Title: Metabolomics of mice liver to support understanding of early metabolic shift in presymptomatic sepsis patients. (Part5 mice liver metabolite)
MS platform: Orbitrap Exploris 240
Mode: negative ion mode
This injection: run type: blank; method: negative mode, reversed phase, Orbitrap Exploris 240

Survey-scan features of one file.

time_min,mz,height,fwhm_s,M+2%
0.16,486.786,2.5e4,16,-
0.17,482.790,9.9e4,8,56
0.17,262.858,8.4e4,8,-
0.17,611.718,7.2e4,12,-
0.17,188.941,7.2e4,15,-
0.17,92.920,7.0e4,14,-
0.17,147.939,6.5e4,11,-
0.17,163.929,6.4e4,9,-
0.17,189.932,6.1e4,13,-
0.17,280.869,5.7e4,10,-
0.17,654.720,5.3e4,11,-
0.17,316.870,5.1e4,6,-
0.17,161.885,4.6e4,15,-
0.17,340.855,4.5e4,9,-
0.17,193.877,3.6e4,28,-
0.17,264.874,3.5e4,11,-
0.17,421.797,2.7e4,8,-
0.17,673.705,2.7e4,10,-
0.17,149.887,2.6e4,11,-
0.17,318.868,2.4e4,29,-
0.17,451.808,2.4e4,9,-
0.18,138.907,9.3e4,11,-
0.18,330.887,9.1e4,11,-
0.18,335.862,8.7e4,8,-
0.18,554.720,8.7e4,9,-
0.18,232.931,7.4e4,16,-
0.18,322.879,6.5e4,5,-
0.18,100.904,6.4e4,11,-
0.18,334.880,6.0e4,13,-
0.18,100.953,5.7e4,12,-
0.18,476.818,4.9e4,8,-
0.18,321.872,4.7e4,7,-
0.18,349.837,4.4e4,6,-
0.18,509.798,4.3e4,6,-
0.18,292.869,3.8e4,13,-
0.18,324.835,3.8e4,11,-
0.18,566.721,3.3e4,14,-
0.18,552.724,2.9e4,4,-
0.18,321.841,2.9e4,7,-
0.18,558.717,2.9e4,9,-
0.18,609.723,2.8e4,23,-
0.18,185.947,2.7e4,8,-
0.18,312.851,2.7e4,6,-
0.18,480.812,2.5e4,4,-
0.18,235.910,2.5e4,10,-
0.18,456.788,2.5e4,6,-
0.18,660.710,2.4e4,12,-
0.18,451.791,2.4e4,9,-
0.18,294.869,2.4e4,8,-
0.18,254.827,2.3e4,5,-
0.19,209.927,4.6e4,17,-
0.19,447.815,3.6e4,11,-
0.19,142.897,3.4e4,10,-
0.19,328.894,3.2e4,21,-
0.19,533.775,2.8e4,10,-
0.19,194.924,2.8e4,20,-
0.19,658.717,2.7e4,14,-
0.19,539.788,2.6e4,9,-
0.19,106.993,2.5e4,13,-
0.19,147.935,2.4e4,35,-
0.20,498.785,6.4e4,52,-
0.20,339.838,4.1e4,8,-
0.20,305.870,3.5e4,18,-
0.20,361.857,2.7e4,15,-
0.20,467.789,2.6e4,15,-
0.20,478.818,2.5e4,14,-
0.20,119.931,2.3e4,16,-
0.22,328.827,9.7e4,7,-
0.22,298.835,9.5e4,8,-
0.22,453.786,8.2e4,52,-
0.22,121.913,8.2e4,14,-
0.22,145.941,8.1e4,23,-
0.22,408.789,6.6e4,8,-
0.22,316.801,5.6e4,8,-
0.22,252.829,5.5e4,9,-
0.22,556.719,4.9e4,8,-
0.22,342.871,4.0e4,24,-
0.22,318.798,3.8e4,14,-
0.22,196.805,3.5e4,6,-
0.22,180.879,3.4e4,27,-
0.22,108.936,3.3e4,22,-
0.22,613.718,2.9e4,11,-
0.22,305.860,2.6e4,19,-
0.23,128.878,9.5e4,18,-
0.23,416.797,8.5e4,38,-
0.23,197.890,5.5e4,19,-
0.23,562.728,4.6e4,11,-
0.23,270.866,4.6e4,29,-
0.23,320.858,4.0e4,11,-
0.23,253.773,3.6e4,15,-
0.23,123.911,3.4e4,9,-
0.23,257.768,3.2e4,14,-
0.23,476.777,2.7e4,8,-
0.23,178.815,2.3e4,18,-
0.24,138.860,8.1e4,19,-
0.24,203.906,6.1e4,9,-
0.24,153.900,5.7e4,16,-
0.24,212.882,5.2e4,18,-
0.24,255.770,5.2e4,14,-
0.24,336.835,4.9e4,14,-
0.24,263.866,4.4e4,52,-
0.24,297.827,4.1e4,16,-
0.24,198.803,3.5e4,11,-
0.25,159.887,7.2e4,17,-
0.25,210.884,6.9e4,18,-
0.25,236.759,6.6e4,11,-
0.25,344.829,2.9e4,12,-
0.27,200.933,7.7e4,39,-
0.27,126.952,2.6e4,38,-
0.27,162.934,2.6e4,27,-
0.29,301.885,2.7e4,14,-
0.30,343.870,4.0e4,14,-
0.30,459.799,3.3e4,45,-
0.30,414.801,2.4e4,31,-
0.33,178.880,9.0e4,24,-
0.33,215.926,3.9e4,26,-
0.33,406.768,3.2e4,15,-
0.33,188.908,3.0e4,30,-
0.35,199.936,6.3e4,49,-
0.35,164.836,4.5e4,35,-
0.35,172.938,4.0e4,34,-
0.36,168.946,4.1e4,35,-
0.36,189.858,3.2e4,34,-
0.36,387.794,3.1e4,36,-
0.37,260.838,3.3e4,32,-
0.38,169.945,3.8e4,31,-
0.38,152.951,2.5e4,32,-
0.39,142.947,4.8e4,33,-
0.39,161.926,4.1e4,51,-
0.39,277.877,2.5e4,13,-
0.39,199.941,2.5e4,10,-
0.44,141.868,2.9e4,44,-
0.44,208.934,2.5e4,11,-
0.46,543.803,3.2e4,33,-
0.47,460.799,2.6e4,27,-
0.48,183.848,3.1e4,31,-
0.48,424.805,2.5e4,30,-
0.50,455.759,3.7e4,40,-
0.50,418.796,3.5e4,43,-
0.54,133.907,8.2e4,6,-
0.56,267.848,3.3e4,39,-
0.59,492.794,2.7e4,35,-
0.60,346.865,5.1e4,50,-
0.61,216.872,2.9e4,5,-
0.65,315.864,1.0e5,43,-
0.65,646.687,3.0e4,38,-
0.65,171.941,2.8e4,34,-
0.65,158.893,2.3e4,48,-
0.66,151.897,4.9e4,26,-
0.66,146.935,4.2e4,32,-
0.67,103.920,5.6e4,44,-
0.67,464.796,3.2e4,51,-
0.71,155.910,6.5e4,39,-
0.71,141.913,5.3e4,35,-
0.71,216.870,2.9e4,17,-
0.75,462.797,3.2e4,41,-
0.75,199.805,2.4e4,36,-
0.77,203.844,2.5e4,26,-
0.78,169.907,7.7e4,39,-
0.78,220.909,6.8e4,30,-
0.78,210.879,5.7e4,18,-
0.78,224.921,2.7e4,15,-
0.78,261.851,2.5e4,23,-
0.78,101.934,2.4e4,12,-
0.80,91.912,9.7e4,57,-
0.80,125.899,5.4e4,37,-
0.80,205.936,5.4e4,44,-
0.80,117.936,4.6e4,50,-
0.80,455.786,3.6e4,54,-
0.81,195.907,4.0e4,35,-
0.82,275.919,8.4e4,21,-
0.82,230.843,4.2e4,13,-
0.82,285.853,2.9e4,25,-
0.82,181.907,2.6e4,41,-
0.83,342.825,2.3e4,24,-
0.86,500.785,4.2e4,52,-
0.86,114.918,2.7e4,10,-
0.87,226.901,7.0e4,39,-
0.87,242.888,6.1e4,29,-
0.87,191.867,2.9e4,26,-
0.87,320.864,2.8e4,29,-
0.87,208.934,2.8e4,29,-
0.88,352.853,7.7e4,40,-
0.88,228.897,2.4e4,40,-
0.89,293.885,7.9e4,21,-
0.89,240.872,5.1e4,25,-
0.89,159.860,3.1e4,13,-
0.89,150.876,2.9e4,26,-
0.89,212.876,2.9e4,8,-
0.89,171.904,2.8e4,34,-
0.89,223.839,2.5e4,39,-
0.91,265.890,7.6e4,26,-
0.91,197.808,6.3e4,37,-
0.91,255.822,5.2e4,36,-
0.91,195.811,4.6e4,31,-
0.91,257.819,4.6e4,35,-
0.91,309.856,4.2e4,44,-
0.91,227.901,3.8e4,38,-
0.91,106.944,2.6e4,56,-
0.91,203.890,2.6e4,7,-
